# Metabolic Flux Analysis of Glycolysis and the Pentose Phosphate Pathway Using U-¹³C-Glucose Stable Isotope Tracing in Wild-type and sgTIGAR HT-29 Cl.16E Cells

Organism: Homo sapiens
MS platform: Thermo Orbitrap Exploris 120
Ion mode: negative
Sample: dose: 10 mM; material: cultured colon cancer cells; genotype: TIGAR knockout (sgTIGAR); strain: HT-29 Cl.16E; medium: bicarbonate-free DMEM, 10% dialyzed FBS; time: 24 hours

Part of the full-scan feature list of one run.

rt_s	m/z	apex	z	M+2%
2	119.9470	3.9e5	-	-
2	141.8681	2.5e5	-	-
3	162.8391	3.4e5	-	-
3	189.8580	3.6e5	-	-
3	116.9286	3.3e5	-	-
3	160.8420	4.9e5	-	-
3	141.8681	4.0e5	-	-
3	186.8976	2.6e5	-	-
3	226.9316	2.0e5	-	-
4	232.9754	1.1e6	-	-
4	112.0518	3.7e5	-	-
4	214.8800	2.6e5	-	-
4	187.8610	5.8e5	-	-
4	162.8391	4.8e5	-	-
4	143.8652	2.9e5	-	-
5	85.9996	2.3e5	-	-
6	168.9894	8.0e5	-	-
6	85.9996	2.5e5	-	-
7	116.9286	3.7e5	-	-
8	141.8681	3.1e5	-	-
9	119.9470	3.9e5	-	-
9	73.0295	3.3e5	1	-
11	119.9470	3.7e5	-	-
13	73.0295	3.0e5	-	-
14	168.9894	7.2e5	-	-
15	116.9286	3.7e5	-	-
16	119.9470	3.9e5	-	-
17	168.9894	7.5e5	-	-
20	915.5993	2.7e5	1	-
20	773.5878	2.6e5	1	-
20	607.0699	1.6e6	1	91
20	407.2955	1.2e6	1	-
20	623.0649	1.1e6	1	89
20	655.4216	5.7e5	1	-
20	243.8993	5.6e5	-	-
20	661.4389	5.5e5	1	-
20	585.3292	5.3e5	1	-
20	611.0630	4.9e5	1	-
20	293.1754	3.5e5	-	-
20	627.0579	3.0e5	-	-
20	822.9323	2.9e5	-	-
20	534.2627	2.8e5	-	-
20	154.9474	2.6e5	-	-
20	209.9490	2.6e5	-	-
20	149.0096	2.4e5	-	-
20	447.1199	2.2e5	-	-
20	299.0264	2.2e5	-	-
21	489.2775	2.0e6	1	-
21	242.1762	9.3e5	-	-
21	558.2603	7.0e5	1	-
21	425.3062	6.2e5	1	-
21	626.0391	5.0e5	1	76
21	157.1234	4.7e5	-	-
21	91.0221	4.7e5	-	-
21	375.1847	4.3e5	-	-
21	656.9470	3.7e5	-	-
21	165.0408	3.6e5	-	-
21	297.0472	3.6e5	-	-
21	564.3445	3.5e5	1	-
21	225.0077	2.1e5	-	-
21	527.0885	2.1e5	-	-
21	410.2215	1.9e6	1	31
21	203.0865	1.5e6	-	-
21	543.2965	1.3e6	1	-
21	437.2404	1.1e6	1	-
21	567.2857	9.8e5	-	-
21	874.4447	9.6e5	1	27
21	449.1354	9.2e5	1	-
21	555.2858	6.7e5	1	-
21	862.4451	6.2e5	1	-
21	507.2881	4.6e5	-	-
21	219.1754	4.4e5	-	-
21	95.6156	3.8e5	-	-
21	298.1296	3.4e5	-	-
21	469.2508	3.0e5	-	-
21	750.4063	2.6e5	-	-
21	420.2503	2.3e5	-	-
21	325.2173	2.2e5	-	-
21	233.1547	1.4e6	-	-
21	570.2600	1.1e6	1	-
21	294.1815	7.6e5	-	-
21	402.1347	5.0e5	-	-
21	865.5026	4.0e5	-	-
21	518.9671	2.8e5	-	-
21	447.0641	2.5e5	-	-
21	470.2585	2.5e5	-	-
22	250.1449	2.0e6	1	-
22	899.3461	1.5e6	1	72
22	116.9286	1.3e6	-	-
22	359.1653	6.7e5	-	-
22	413.1971	6.3e5	-	-
22	547.3073	5.6e5	1	-
22	891.3680	5.5e5	-	-
22	429.1949	5.3e5	-	-
22	349.2417	4.7e5	-	-
22	201.0255	4.7e5	-	-
22	412.1921	4.3e5	-	-
22	418.9735	4.3e5	-	-
22	373.0452	2.9e5	-	-
22	911.3462	1.7e6	1	91
22	221.1547	1.1e6	-	-
22	506.3739	7.9e5	-	-
22	378.1566	7.9e5	-	-
22	337.3113	7.8e5	-	-
22	550.2819	6.6e5	-	-
22	367.2310	6.0e5	-	-
22	381.2469	5.5e5	-	-
22	893.3659	5.3e5	-	-
22	494.3342	5.0e5	-	-
22	368.2418	3.8e5	-	-
22	162.8391	3.7e5	-	-
22	126.9051	3.7e5	-	-
22	353.2156	3.5e5	-	-
22	187.8610	3.0e5	-	-
22	222.1581	2.9e5	-	-
22	502.3608	2.0e6	-	-
22	500.3540	2.0e6	-	-
22	504.3676	1.9e6	1	-
22	503.3640	1.8e6	-	-
22	499.3506	1.7e6	-	-
22	498.3471	1.5e6	-	-
22	492.0459	1.3e6	-	-
22	497.3440	1.1e6	-	-
22	309.2799	1.0e6	-	-
22	496.3407	1.0e6	-	-
22	819.5183	8.9e5	1	-
22	800.3088	8.7e5	-	-
22	495.3372	8.6e5	-	-
22	425.0565	8.1e5	-	-
22	224.0279	6.5e5	-	-
22	481.2994	6.5e5	-	-
22	167.1442	6.1e5	-	-
22	745.5024	5.8e5	-	-
22	407.1872	5.6e5	-	-
22	802.3059	5.6e5	-	-
22	767.2608	5.4e5	-	-
22	381.2315	5.3e5	-	-
22	447.2705	5.2e5	-	-
22	285.0535	5.1e5	-	-
22	825.5384	4.3e5	-	-
22	385.3071	4.2e5	-	-
22	298.0722	4.2e5	-	-
22	420.1453	3.2e5	-	-
22	421.2266	3.0e5	-	-
22	121.2702	3.0e5	-	-
22	78.9189	2.8e5	-	-
22	154.0632	2.7e5	-	-
22	471.0622	2.0e6	1	69
22	363.2516	1.8e6	1	-
22	719.2430	1.4e6	1	76
22	239.0597	1.1e6	-	-
22	765.2632	9.4e5	-	-
22	295.3045	9.2e5	-	-
22	297.3112	8.3e5	-	-
22	350.1254	7.8e5	-	-
22	697.4682	7.0e5	-	-
22	614.5444	6.5e5	-	-
22	297.2799	5.5e5	-	-
22	427.0535	5.4e5	-	-
22	368.9767	4.2e5	-	-
22	134.0473	2.6e5	-	-
22	121.7695	2.4e5	-	-
23	751.2479	1.7e6	1	57
23	299.3179	1.3e6	1	-
23	656.5011	1.1e6	1	-
23	289.0871	1.0e6	-	-
23	295.2955	8.8e5	-	-
23	613.5409	7.7e5	-	-
23	353.2002	6.4e5	-	-
23	318.9798	5.2e5	-	-
23	85.9996	4.8e5	-	-
23	714.3244	4.7e5	-	-
23	225.0252	4.7e5	-	-
23	340.2101	4.2e5	-	-
23	78.8146	4.0e5	-	-
23	73.0295	4.0e5	-	-
23	606.8645	3.9e5	-	-
23	419.2392	3.9e5	-	-
23	737.2322	1.3e6	1	66
23	299.3091	1.2e6	-	-
23	297.3024	1.1e6	-	-
23	347.2035	1.1e6	1	49
23	585.5097	1.0e6	-	-
23	669.4369	9.3e5	-	-
23	640.3997	9.1e5	1	-
23	561.4864	7.3e5	-	-
23	729.2969	6.4e5	1	-
23	75.7000	6.1e5	-	-
23	277.1809	6.1e5	-	-
23	353.2098	5.8e5	-	-
23	606.8529	5.2e5	-	-
23	295.2642	4.9e5	-	-
23	375.2412	4.4e5	-	-
23	773.5330	4.1e5	-	-
23	705.2963	3.9e5	-	-
23	397.2265	3.8e5	-	-
23	157.0240	1.5e6	-	-
23	847.6172	1.4e6	-	-
23	685.2896	1.3e6	-	-
23	309.1742	1.0e6	-	-
